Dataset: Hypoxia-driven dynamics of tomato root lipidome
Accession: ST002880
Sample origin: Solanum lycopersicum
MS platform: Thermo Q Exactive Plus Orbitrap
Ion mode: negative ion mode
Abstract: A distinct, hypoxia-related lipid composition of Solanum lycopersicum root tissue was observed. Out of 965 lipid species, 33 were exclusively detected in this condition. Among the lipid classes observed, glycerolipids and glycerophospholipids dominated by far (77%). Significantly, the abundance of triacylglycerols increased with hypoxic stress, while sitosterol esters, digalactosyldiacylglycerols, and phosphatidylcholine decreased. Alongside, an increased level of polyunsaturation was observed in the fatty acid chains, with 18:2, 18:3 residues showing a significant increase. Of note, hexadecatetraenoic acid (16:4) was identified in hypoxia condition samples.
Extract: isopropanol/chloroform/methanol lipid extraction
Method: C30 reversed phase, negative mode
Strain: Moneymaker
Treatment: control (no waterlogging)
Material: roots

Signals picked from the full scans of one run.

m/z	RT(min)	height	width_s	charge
101.9227	38.55	1.6e5	22	-
161.9175	38.55	1.5e5	26	-
144.9163	38.55	1.2e5	16	-
115.9150	38.55	1.2e5	20	-
115.8786	38.55	1.1e5	12	-
260.8436	38.55	1.1e5	24	-
144.8653	38.55	9.6e4	15	-
202.8566	38.55	8.7e4	23	-
415.8813	38.55	6.6e4	26	-
158.9673	38.55	6.1e4	21	-
147.9200	38.58	2.2e5	61	-
340.8596	38.58	7.5e4	19	-
116.8854	38.58	7.3e4	15	-
244.8485	38.60	3.2e5	64	-
134.9205	38.60	1.7e5	17	-
102.9305	38.60	1.1e5	48	-
117.9236	38.62	1.4e5	33	-
379.9382	38.62	1.0e5	47	1
307.8808	38.62	6.7e4	45	-
193.0374	38.63	8.4e4	21	1
118.9313	38.64	9.6e4	14	-
144.9777	38.64	8.6e4	14	-
148.9379	38.65	1.0e5	52	-
100.9245	38.67	3.7e5	8	-
216.8532	38.67	3.0e5	52	-
144.8671	38.67	6.6e4	12	-
134.8937	38.68	3.8e5	4	-
144.9164	38.68	1.0e5	21	-
116.9683	38.68	6.2e4	12	-
117.9177	38.71	4.3e5	9	-
130.9277	38.71	3.3e5	15	-
134.9205	38.71	1.4e5	5	-
115.8797	38.71	1.0e5	12	-
101.9399	38.71	9.1e4	34	-
245.8485	38.71	8.3e4	52	-
193.9306	38.71	7.8e4	3	-
358.8260	38.73	7.7e4	49	-
217.8533	38.75	8.8e4	31	-
100.9244	38.78	3.1e5	3	-
115.9155	38.78	9.1e4	26	-
117.9177	38.79	4.1e5	5	-
144.9174	38.79	1.1e5	13	-
115.9600	38.79	9.8e4	11	-
144.9787	38.80	8.4e4	16	-
363.9435	38.87	2.1e5	60	-
118.9314	38.87	7.7e4	15	-
333.9177	38.89	7.3e4	53	-
117.9177	38.90	4.0e5	9	-
101.9227	38.90	9.2e4	48	-
100.9245	38.91	2.8e5	9	-
134.9205	38.91	1.6e5	11	-
115.9151	38.91	9.1e4	8	-
113.0229	38.94	7.5e4	6	-
193.9304	38.94	7.0e4	18	-
115.9592	38.95	9.3e4	6	-
144.9165	38.98	1.0e5	13	-
115.9154	38.98	9.4e4	7	-
160.9781	39.01	7.2e4	22	-
364.9437	39.02	6.5e4	59	-
134.8934	39.05	5.0e5	19	-
417.8757	39.05	3.5e5	58	1
115.8788	39.05	9.6e4	15	-
115.9152	39.05	8.9e4	7	-
101.9399	39.05	8.8e4	21	-
144.9165	39.09	9.4e4	11	-
336.9123	39.10	1.4e5	63	-
115.9152	39.10	9.1e4	11	-
134.8934	39.11	4.9e5	6	-
160.9173	39.12	4.1e5	3	-
193.9306	39.14	6.3e4	3	-
100.9245	39.15	2.6e5	5	-
118.9314	39.17	7.2e4	36	-
115.9600	39.18	8.6e4	11	-
144.9787	39.18	8.0e4	18	-
113.0229	39.18	7.4e4	14	-
160.9173	39.20	4.3e5	29	-
115.8792	39.20	8.4e4	9	-
144.8657	39.20	7.9e4	19	-
115.9155	39.22	8.5e4	10	-
114.9327	39.22	3.2e5	9	-
100.9245	39.22	2.6e5	4	-
144.9166	39.23	9.7e4	24	-
115.9605	39.23	7.3e4	3	-
144.9799	39.23	6.6e4	3	-
134.8934	39.24	4.8e5	5	-
115.9151	39.24	9.7e4	7	-
193.9305	39.29	6.4e4	6	-
134.9205	39.30	1.1e5	24	-
102.9305	39.30	8.7e4	33	-
115.9602	39.30	8.1e4	5	-
100.9245	39.31	2.3e5	6	-
115.9159	39.31	7.5e4	5	-
115.9152	39.32	8.4e4	7	-
115.8790	39.34	8.3e4	7	-
115.9150	39.40	9.0e4	10	-
114.9327	39.40	3.1e5	15	1
101.9323	39.40	2.9e5	48	-
131.9144	39.40	2.4e5	33	-
134.8934	39.42	4.3e5	4	-
115.8782	39.46	6.4e4	3	-
115.9593	39.47	7.7e4	9	-
113.0230	39.47	7.0e4	3	-
144.8667	39.49	6.7e4	5	-
117.9349	39.50	4.8e5	10	-
131.9143	39.50	2.2e5	52	-
144.9173	39.50	7.3e4	6	-
144.9790	39.50	7.1e4	4	1
130.9277	39.51	2.1e5	17	-
115.9601	39.51	7.6e4	3	-
115.9151	39.52	7.7e4	7	-
134.8934	39.53	4.3e5	5	-
100.9245	39.53	2.3e5	5	-
144.9167	39.53	8.8e4	14	-
144.8648	39.56	6.8e4	5	-
115.9592	39.58	6.4e4	4	-
100.9245	39.60	2.3e5	8	-
134.8934	39.61	4.3e5	6	-
144.9168	39.61	8.8e4	17	-
115.8791	39.61	7.9e4	6	-
144.8658	39.61	7.2e4	8	-
114.9327	39.65	3.0e5	9	-
113.0229	39.65	6.3e4	2	-
115.9151	39.68	8.2e4	10	-
144.9164	39.69	8.7e4	11	-
148.9378	39.74	7.4e4	33	-
130.9276	39.75	2.0e5	6	-
115.9606	39.75	6.1e4	6	-
134.8933	39.75	4.3e5	11	-
134.9205	39.75	1.1e5	11	-
193.9303	39.75	6.1e4	12	-
115.9150	39.76	7.2e4	7	-
117.9177	39.80	3.1e5	9	-
114.9327	39.80	2.4e5	8	-
100.9245	39.80	2.3e5	11	-
113.0229	39.80	8.1e4	5	-
115.9592	39.82	7.3e4	9	-
115.9151	39.83	7.0e4	7	-
115.8789	39.86	6.8e4	10	-
101.9399	39.87	1.1e5	35	-
144.9165	39.87	7.8e4	10	-
115.9151	39.87	6.8e4	8	-
130.9277	39.89	1.6e5	6	-
117.9177	39.92	2.9e5	7	-
114.9327	39.92	2.3e5	2	-
100.9245	39.93	2.2e5	3	-
134.9205	39.94	8.7e4	9	-
130.9277	39.96	1.8e5	16	-
134.8934	39.99	4.0e5	11	-
144.9781	40.01	6.3e4	8	-
115.8789	40.05	6.9e4	7	-
117.9349	40.15	4.4e5	15	-
144.9167	40.15	8.0e4	10	-
115.9152	40.16	7.2e4	8	-
100.9245	40.18	2.1e5	2	-
130.9277	40.19	1.9e5	30	-
134.8933	40.20	3.9e5	12	-
117.9177	40.22	2.9e5	23	-
134.9205	40.22	1.1e5	15	-
115.8790	40.23	6.7e4	3	-
144.9167	40.24	7.1e4	10	-
115.9603	40.24	6.5e4	6	-
100.9245	40.29	2.3e5	7	-
144.9167	40.29	8.0e4	9	-
115.9152	40.29	7.5e4	12	-
144.8653	40.33	6.2e4	7	-
134.8933	40.35	3.7e5	5	-
145.0494	40.37	1.6e5	48	-
134.9205	40.37	9.2e4	7	-
100.9245	40.38	2.0e5	5	-
144.9164	40.39	7.6e4	21	-
148.9378	40.39	7.0e4	31	-
115.9151	40.39	6.6e4	7	-
113.0229	40.39	6.3e4	3	-
131.9143	40.41	2.1e5	7	-
131.9143	40.46	1.9e5	9	-
134.8933	40.47	3.6e5	2	-
113.0231	40.47	7.1e4	4	-
113.9248	40.48	4.5e5	4	-
142.9278	40.49	5.1e5	18	-
144.9796	40.50	6.2e4	4	-
115.9150	40.52	6.9e4	11	-
113.9248	40.53	4.7e5	6	-
134.8933	40.53	3.8e5	11	-
115.8789	40.53	6.7e4	6	-
117.9177	40.54	3.0e5	14	-
134.9205	40.54	1.1e5	27	-
100.9244	40.54	2.3e5	3	-
144.8653	40.54	6.3e4	13	-
113.0227	40.57	6.7e4	2	-
117.9349	40.59	3.9e5	4	-
144.9169	40.60	8.2e4	26	-
115.9152	40.60	6.6e4	5	-
134.8933	40.66	3.4e5	4	-
144.8659	40.66	6.2e4	6	-
115.8794	40.66	6.2e4	4	-
131.9143	40.67	2.0e5	19	-
113.9248	40.68	4.6e5	7	-
115.9149	40.68	7.3e4	7	-
113.0230	40.68	6.6e4	2	-
115.9593	40.68	6.1e4	11	-
